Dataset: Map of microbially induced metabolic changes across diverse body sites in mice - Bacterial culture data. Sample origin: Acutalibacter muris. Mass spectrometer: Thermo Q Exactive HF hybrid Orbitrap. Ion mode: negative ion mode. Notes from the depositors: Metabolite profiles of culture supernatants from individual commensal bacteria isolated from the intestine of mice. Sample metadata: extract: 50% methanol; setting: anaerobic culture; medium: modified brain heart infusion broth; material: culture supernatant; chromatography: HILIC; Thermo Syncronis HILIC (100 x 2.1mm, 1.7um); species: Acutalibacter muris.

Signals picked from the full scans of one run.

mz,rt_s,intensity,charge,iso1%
332.085,140,1.4e4,-,-
115.897,141,1.9e4,-,-
171.830,141,1.2e4,-,-
171.040,141,1.1e4,-,-
467.212,142,6.4e4,1,21
306.082,142,1.9e4,-,-
483.244,142,1.7e4,-,-
227.091,142,1.7e4,-,-
267.071,142,7.8e4,-,-
361.160,142,2.6e4,1,18
141.019,142,1.6e4,-,-
489.194,142,1.3e4,-,-
310.103,143,1.3e4,-,-
115.897,146,1.7e4,-,-
343.149,148,5.1e4,-,-
146.927,148,1.5e4,-,-
146.927,151,1.6e4,-,-
202.108,155,5.2e4,1,11
100.926,156,1.4e4,-,-
191.057,158,1.5e4,-,-
192.066,160,9.2e4,1,13
88.040,160,7.3e4,1,3
100.926,160,1.6e4,-,-
229.118,164,1.2e4,-,-
190.017,166,1.9e4,-,-
57.975,166,1.5e4,-,-
260.103,166,1.5e4,-,-
113.024,167,1.4e4,-,-
221.066,168,3.7e4,1,11
146.927,168,1.4e4,-,-
149.045,169,2.4e4,-,-
267.071,170,1.2e5,1,12
244.027,171,1.5e4,-,-
117.919,172,6.2e4,-,-
198.022,172,2.6e4,-,-
257.042,172,1.8e4,-,-
161.045,173,5.7e4,-,-
155.865,173,2.5e4,-,-
306.082,173,2.4e4,-,-
176.874,173,1.1e4,-,-
